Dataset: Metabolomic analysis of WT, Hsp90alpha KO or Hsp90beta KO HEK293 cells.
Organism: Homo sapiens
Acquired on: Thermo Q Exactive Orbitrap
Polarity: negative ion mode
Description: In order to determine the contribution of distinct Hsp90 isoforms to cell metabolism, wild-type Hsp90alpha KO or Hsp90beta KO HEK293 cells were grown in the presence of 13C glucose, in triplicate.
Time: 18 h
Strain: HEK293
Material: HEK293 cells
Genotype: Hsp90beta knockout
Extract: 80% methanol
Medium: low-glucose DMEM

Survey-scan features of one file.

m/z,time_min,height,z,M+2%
288.076,9.96,3.0e5,-,-
376.045,9.96,2.4e5,-,-
165.971,9.96,2.0e5,-,-
303.002,9.96,1.2e5,-,-
78.958,9.96,6.6e4,-,-
217.058,9.96,6.6e4,-,-
445.157,9.96,4.7e4,-,-
250.060,9.96,4.3e4,-,-
181.025,9.96,3.5e4,-,-
145.062,9.98,4.9e5,-,-
161.057,9.98,3.5e5,-,-
239.014,9.98,3.2e5,-,-
190.015,9.98,2.5e5,-,-
342.074,9.98,1.9e5,-,-
277.059,9.98,1.9e5,-,-
194.049,9.98,1.4e5,-,-
301.059,9.98,1.4e5,-,-
265.047,9.98,1.3e5,-,-
194.059,9.98,1.2e5,-,-
86.025,9.98,7.8e4,-,-
243.966,9.98,7.5e4,-,-
327.046,9.98,7.3e4,-,-
167.968,9.98,6.2e4,-,-
130.015,9.98,4.5e4,-,-
199.134,9.98,4.4e4,-,-
165.067,9.98,4.2e4,-,-
222.077,9.98,4.0e4,-,-
167.035,9.98,3.3e4,-,-
255.009,10.00,5.1e5,-,-
392.040,10.00,3.4e5,1,-
491.093,10.00,1.2e5,-,-
208.985,10.00,7.6e4,-,-
257.005,10.00,4.3e4,-,-
88.988,10.00,3.4e4,-,-
370.058,10.02,4.2e5,1,-
310.091,10.02,3.3e5,-,-
143.108,10.02,2.7e5,-,-
566.145,10.02,1.4e5,-,-
304.071,10.02,1.1e5,-,-
467.089,10.02,1.0e5,-,-
